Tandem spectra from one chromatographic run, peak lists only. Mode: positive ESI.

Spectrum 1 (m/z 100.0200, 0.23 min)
58.9982: 78
59.9990: 4
77.0085: 56
78.0093: 3
82.0139: 100
83.0144: 4
95.0189: 11

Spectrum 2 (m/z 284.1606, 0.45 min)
70.0655: 82
72.0811: 100
74.0604: 17
82.0653: 16
84.0445: 7
84.0809: 71
87.0441: 19
95.0608: 6
98.0602: 22
110.0712: 58
112.0871: 16
116.0705: 16
128.0704: 16
130.0865: 20
136.0621: 18
142.0865: 16
152.0572: 8
152.0699: 13
156.0771: 8
162.0548: 16
162.0914: 8
180.0656: 7
187.1076: 7
238.1547: 6
239.1024: 8
266.1040: 8
267.1335: 37
284.1571: 53

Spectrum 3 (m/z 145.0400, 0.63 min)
62.9294: 6
84.9597: 30
97.0077: 10
98.0598: 3
98.0965: 4
102.9702: 3
116.0495: 4
121.9662: 29
122.0192: 100
126.0371: 4

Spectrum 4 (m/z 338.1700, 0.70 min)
67.9841: 6
84.0809: 17
120.0807: 7
206.0797: 8
213.2658: 7
338.1688: 100

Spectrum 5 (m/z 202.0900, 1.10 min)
70.0655: 7
91.9302: 7
112.0746: 7
146.0594: 8
155.1268: 7
174.0543: 16
179.0009: 9
202.0866: 100

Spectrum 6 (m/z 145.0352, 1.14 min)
62.9294: 4
84.9598: 30
97.0076: 8
102.9703: 4
118.0651: 3
121.9661: 15
122.0192: 100

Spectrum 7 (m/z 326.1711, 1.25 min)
70.0654: 17
71.0858: 5
85.9355: 3
95.0603: 13
105.0706: 2
109.0764: 3
110.0713: 24
112.0868: 10
117.8615: 3
134.9539: 3
148.1932: 2
152.0947: 5
156.0771: 19
182.0467: 3
213.1235: 10
238.1904: 3
264.1697: 3
282.1805: 5
285.1338: 3
309.1426: 3
326.1684: 100

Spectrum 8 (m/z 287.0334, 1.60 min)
70.0656: 5
79.9295: 4
142.1228: 5
220.0276: 17
223.8448: 5
230.0408: 5
238.0383: 31
240.1613: 4
245.2261: 5
256.0493: 9
264.0179: 100
282.0276: 88

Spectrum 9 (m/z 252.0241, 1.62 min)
106.0469: 6
131.9339: 6
207.0771: 13
208.0801: 8
233.0916: 25
252.0237: 100

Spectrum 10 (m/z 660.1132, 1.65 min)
54.0773: 6
85.0760: 6
87.1054: 6
94.8908: 7
147.9270: 7
215.1033: 7
264.0179: 94
282.0280: 86
386.7703: 7
407.9613: 8
423.7006: 7
453.0608: 100

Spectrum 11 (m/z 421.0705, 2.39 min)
84.0811: 3
86.0968: 3
204.0336: 2
220.0286: 10
222.0431: 17
230.0132: 8
240.0549: 6
248.0231: 100
249.0277: 3
266.0336: 75
267.0378: 3
375.2035: 6
421.0703: 31

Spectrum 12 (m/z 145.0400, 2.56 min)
78.9975: 3
84.9598: 20
85.0288: 3
97.0076: 10
102.9703: 4
104.0089: 3
105.0704: 3
117.0699: 8
121.9662: 9
122.0193: 100
128.0501: 3
130.0782: 2

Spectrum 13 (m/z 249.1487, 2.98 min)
81.0701: 19
95.0492: 9
95.0854: 20
105.0698: 23
107.0490: 7
107.0855: 35
119.0856: 30
121.0648: 10
121.1011: 8
131.0854: 22
133.0644: 8
133.1010: 11
135.0811: 8
143.0858: 11
145.1013: 31
147.0807: 10
149.0969: 9
161.0961: 11
161.1326: 25
163.1122: 12
185.1325: 32
187.1478: 9
189.1273: 85
203.0585: 8
203.1428: 62
221.1543: 21
231.1378: 94
249.1468: 100

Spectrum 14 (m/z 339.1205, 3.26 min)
80.0496: 2
81.0699: 1
84.0809: 20
86.0961: 1
130.0860: 5
134.0961: 1
137.0962: 1
146.0961: 1
192.1384: 5
210.1487: 6
258.1849: 8
271.8170: 1
275.2113: 8
276.1952: 43
277.1979: 2
321.1683: 4
321.2171: 11
339.1204: 100

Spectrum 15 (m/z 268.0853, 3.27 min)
84.0810: 3
107.0491: 6
171.0328: 6
189.0434: 5
209.0492: 7
227.0590: 48
245.0695: 100
246.0729: 6
263.0799: 37

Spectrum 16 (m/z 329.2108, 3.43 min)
55.0547: 7
67.0546: 7
79.0543: 7
81.0701: 12
83.0858: 8
84.0807: 8
86.0968: 7
93.0699: 9
95.0855: 9
105.0698: 26
109.1014: 6
131.0853: 8
133.1014: 9
145.1013: 11
147.1168: 12
157.1006: 8
159.1172: 27
161.1322: 11
173.1319: 8
177.0916: 7
229.1222: 6
253.1937: 10
265.1943: 11
283.1697: 6
292.1961: 7
311.1993: 41
312.2044: 7
329.2141: 100

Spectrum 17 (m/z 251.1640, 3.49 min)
67.0547: 23
79.0546: 24
81.0336: 63
81.0700: 35
91.0543: 18
93.0701: 18
95.0492: 41
95.0855: 28
105.0699: 16
107.0857: 18
109.1015: 21
117.0693: 12
119.0855: 18
121.0649: 29
121.1013: 18
123.0804: 14
131.0855: 42
135.0805: 8
145.1009: 24
147.0802: 8
147.1164: 8
149.0963: 14
187.1482: 42
197.1325: 13
205.1589: 17
215.1438: 18
233.1537: 51
251.1621: 100

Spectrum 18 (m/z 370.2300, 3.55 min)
65.9430: 1
70.0655: 2
74.8831: 1
81.0331: 2
84.0809: 4
107.0859: 2
116.0711: 2
121.1015: 2
133.0310: 3
137.0589: 2
167.0710: 2
191.0701: 2
289.1806: 3
334.2372: 2
370.2284: 100

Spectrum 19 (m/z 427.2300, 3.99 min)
70.0654: 12
81.0701: 9
83.0855: 5
84.0812: 6
86.0959: 6
95.0849: 6
97.1020: 5
107.0858: 9
116.0704: 8
118.0860: 12
121.1013: 11
133.1017: 7
135.0658: 6
147.1155: 7
183.1178: 6
211.0928: 8
409.2713: 9
427.2304: 100

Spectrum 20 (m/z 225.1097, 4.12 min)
60.9606: 5
71.0491: 5
79.0542: 6
81.0702: 9
84.0808: 9
93.0700: 9
95.0857: 8
107.0491: 7
138.8154: 6
169.1006: 8
183.1159: 8
207.1383: 10
225.1094: 100

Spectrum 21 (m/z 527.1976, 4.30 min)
81.0700: 2
84.0811: 3
93.0698: 2
107.0854: 2
116.0702: 4
127.0327: 4
133.1008: 2
213.1628: 3
315.0493: 8
331.0808: 78
332.0847: 4
393.2101: 43
393.2573: 3
394.2129: 9
411.2203: 100
412.2235: 10
429.2307: 68
430.2353: 7
447.2413: 55
448.2493: 3
465.2507: 8
482.3372: 3
491.1757: 8
509.1901: 17
510.1893: 2
527.1989: 56

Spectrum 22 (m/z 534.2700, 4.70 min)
81.0702: 4
84.0809: 5
144.1019: 7
191.1615: 3
273.7056: 3
353.1345: 3
429.2296: 21
447.2423: 50
462.2643: 4
465.2522: 100
466.2541: 13
483.2646: 4
493.2447: 6
511.2574: 6

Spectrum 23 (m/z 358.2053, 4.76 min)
56.9652: 5
81.0700: 4
95.0857: 2
311.2764: 8
317.1783: 50
318.1817: 4
335.1890: 100
336.1923: 6
353.1990: 17

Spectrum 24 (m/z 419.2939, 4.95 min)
69.0702: 7
81.0700: 15
95.0854: 25
105.0700: 12
109.1014: 15
119.0858: 13
121.1013: 15
131.0854: 17
133.1012: 13
135.1172: 15
145.1014: 26
147.1169: 20
157.1015: 19
159.1166: 16
161.1326: 19
171.1175: 14
173.1325: 37
175.1478: 7
183.1167: 13
185.1325: 41
187.1478: 47
199.1484: 25
201.1633: 14
204.1744: 14
213.1637: 7
233.1543: 17
373.2875: 13
419.2910: 100

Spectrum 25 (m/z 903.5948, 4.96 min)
101.0394: 2
431.2762: 100
432.2806: 12
495.3068: 33
496.3148: 4

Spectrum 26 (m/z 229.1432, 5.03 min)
57.0703: 8
67.0546: 12
70.0656: 7
81.0701: 43
87.0045: 7
91.0541: 12
93.0702: 10
95.0854: 11
105.0699: 34
107.0853: 13
109.1012: 11
119.0487: 7
119.0855: 36
121.1010: 31
123.1169: 9
131.0854: 15
133.1008: 14
145.1014: 15
147.1169: 100
157.1008: 15
159.1165: 34
165.1269: 53
173.1322: 16
175.1121: 31
193.1222: 11
201.1634: 9
221.1208: 9
229.1401: 88

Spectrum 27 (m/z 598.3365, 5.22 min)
95.0856: 3
109.1015: 2
133.1010: 2
162.0549: 100
163.0581: 3
190.0496: 40
208.0604: 64
209.0635: 3
355.2650: 2

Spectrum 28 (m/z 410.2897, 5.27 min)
60.0813: 24
67.0546: 39
71.0858: 12
81.0701: 36
85.0285: 13
91.0541: 27
93.0699: 13
95.0856: 44
99.0805: 14
105.0700: 21
107.0854: 49
109.1013: 71
119.0856: 52
121.1013: 44
123.1167: 33
133.1006: 52
145.1010: 29
147.1164: 41
149.1329: 14
159.1164: 27
161.1325: 32
163.1482: 44
173.1331: 13
175.1484: 12
187.1477: 21
189.1635: 36
253.1956: 12
410.2940: 100

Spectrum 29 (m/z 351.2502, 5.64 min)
67.0546: 5
95.0856: 9
144.8331: 5
351.2520: 100

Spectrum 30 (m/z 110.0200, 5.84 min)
67.0546: 9
72.9373: 3
77.9989: 14
81.0700: 3
86.0063: 2
87.0041: 100
88.0042: 6
90.9477: 3
96.0093: 8
97.0095: 3

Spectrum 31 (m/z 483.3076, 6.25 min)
71.0859: 3
84.0810: 6
148.8359: 3
215.0136: 3
333.2392: 3
483.3036: 100

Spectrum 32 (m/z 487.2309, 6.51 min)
80.1095: 3
93.0704: 5
101.8568: 3
142.9386: 25
199.1506: 4
229.2109: 3
300.1212: 3
335.6570: 3
367.2798: 3
387.1681: 3
401.1669: 5
487.2309: 100

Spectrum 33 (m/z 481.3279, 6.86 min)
99.0805: 1
126.0217: 16
157.1020: 2
209.1328: 2
213.1639: 2
227.1431: 2
266.1549: 2
274.2282: 2
319.2408: 2
337.2511: 6
338.2542: 2
462.2665: 3
463.2692: 3
481.3284: 100

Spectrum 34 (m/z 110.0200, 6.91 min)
67.0545: 4
72.9373: 3
77.9989: 13
86.0064: 3
87.0041: 100
88.0041: 5
90.9476: 3
96.0093: 8
97.0095: 3

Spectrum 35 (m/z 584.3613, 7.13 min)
69.1025: 3
84.9600: 7
109.1011: 3
308.8565: 3
335.9449: 4
418.4390: 3
513.4562: 3
522.2240: 4
531.2198: 3
543.3359: 17
561.3462: 100
562.3499: 14

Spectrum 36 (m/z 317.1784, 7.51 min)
55.9683: 5
56.9651: 8
317.1784: 100

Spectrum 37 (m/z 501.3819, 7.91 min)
59.0052: 2
105.1074: 3
151.8848: 3
211.7805: 3
501.3773: 100

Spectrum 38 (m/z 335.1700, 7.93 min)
72.9373: 6
90.9478: 2
100.0372: 1
107.9499: 2
114.8543: 1
128.9626: 2
159.1169: 1
237.0566: 5
243.0682: 3
255.0683: 5
283.1141: 4
285.1289: 2
331.1353: 8
333.1509: 28
335.1665: 100

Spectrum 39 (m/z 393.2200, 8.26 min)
72.9374: 3
305.1182: 2
307.1356: 17
309.1513: 20
311.1674: 21
325.1432: 2
327.1602: 17
329.1772: 100
330.1807: 9
347.1880: 43
348.1900: 3

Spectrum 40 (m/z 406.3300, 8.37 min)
107.0857: 2
109.1017: 2
121.1008: 2
135.1173: 2
145.1012: 2
149.1323: 2
187.1479: 6
199.1488: 2
201.1638: 11
215.1784: 3
360.3235: 88
361.3273: 6
406.3289: 100

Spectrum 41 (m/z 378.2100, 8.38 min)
72.9373: 8
90.9475: 3
95.9345: 2
255.0649: 3
333.1498: 4
335.1665: 41
335.3496: 2
336.1709: 5
337.1820: 100
338.1863: 9
353.1773: 7
354.2028: 2
355.1929: 80
356.1961: 9
369.8907: 2
378.2093: 2

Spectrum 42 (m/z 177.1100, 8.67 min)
56.0245: 5
58.0655: 9
70.9420: 7
88.0219: 9
94.8990: 9
119.0493: 14
135.9264: 36
136.0873: 9
147.1025: 6
153.9369: 65
160.0876: 8
177.1137: 100

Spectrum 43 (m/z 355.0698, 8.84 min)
61.0107: 8
62.9900: 2
73.0470: 36
75.0262: 6
77.0054: 5
79.0212: 11
91.0573: 100
93.0364: 11
95.0159: 17
117.0728: 12
131.0886: 9
268.9788: 9
285.0092: 50
286.0096: 6
303.0207: 5
313.2913: 5
331.3016: 2
355.0698: 30

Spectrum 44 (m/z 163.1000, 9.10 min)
55.9349: 3
71.9295: 6
72.9374: 40
89.9397: 3
90.9478: 17
99.9479: 3
108.9582: 3
113.9637: 100
122.0714: 5
131.9742: 45
136.0865: 3
154.9899: 4
163.0977: 41

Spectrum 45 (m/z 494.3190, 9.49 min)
57.0704: 30
66.9772: 4
216.2108: 6
253.0426: 71
309.1042: 71
365.1676: 100
366.1727: 8
370.0269: 6
421.2312: 33

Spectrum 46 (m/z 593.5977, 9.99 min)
79.1062: 5
211.0614: 6
309.3245: 33
310.2732: 8
310.3091: 100
327.3362: 12
416.0776: 6
496.8834: 7
574.7814: 6

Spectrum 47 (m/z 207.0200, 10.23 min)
115.9641: 100
116.9725: 6
133.9748: 27
156.9905: 3
165.9922: 6
184.0015: 11

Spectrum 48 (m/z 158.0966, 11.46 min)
52.0330: 2
90.9771: 10
102.0919: 4
115.9643: 2
158.0965: 100

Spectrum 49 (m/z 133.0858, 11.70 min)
64.9276: 8
69.9769: 4
89.0020: 52
89.0597: 100
98.0073: 27
123.9646: 11

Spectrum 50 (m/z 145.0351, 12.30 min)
62.9294: 6
78.9974: 2
84.9598: 22
97.0076: 7
102.9702: 4
103.9552: 3
104.0085: 3
121.9661: 28
122.0191: 100

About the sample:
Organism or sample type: Mus musculus
Acquired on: Q Exactive
Study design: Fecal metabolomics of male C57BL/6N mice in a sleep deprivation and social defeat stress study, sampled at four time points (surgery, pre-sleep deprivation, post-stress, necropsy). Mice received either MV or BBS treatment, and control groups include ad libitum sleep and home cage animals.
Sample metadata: extract: methanol-water (1:1); material: stool; latitude and longitude as deposited: 42.06 N, 87.67 W; strain: C57BL/6N; treatment: BBS (control); sleep: ad libitum; method: C18 reverse phase, positive mode, Q Exactive; time: post stress
Study: ONR Primary - Stool
Keywords: sleep, GNPS, ONR, Stool, Metabolomics
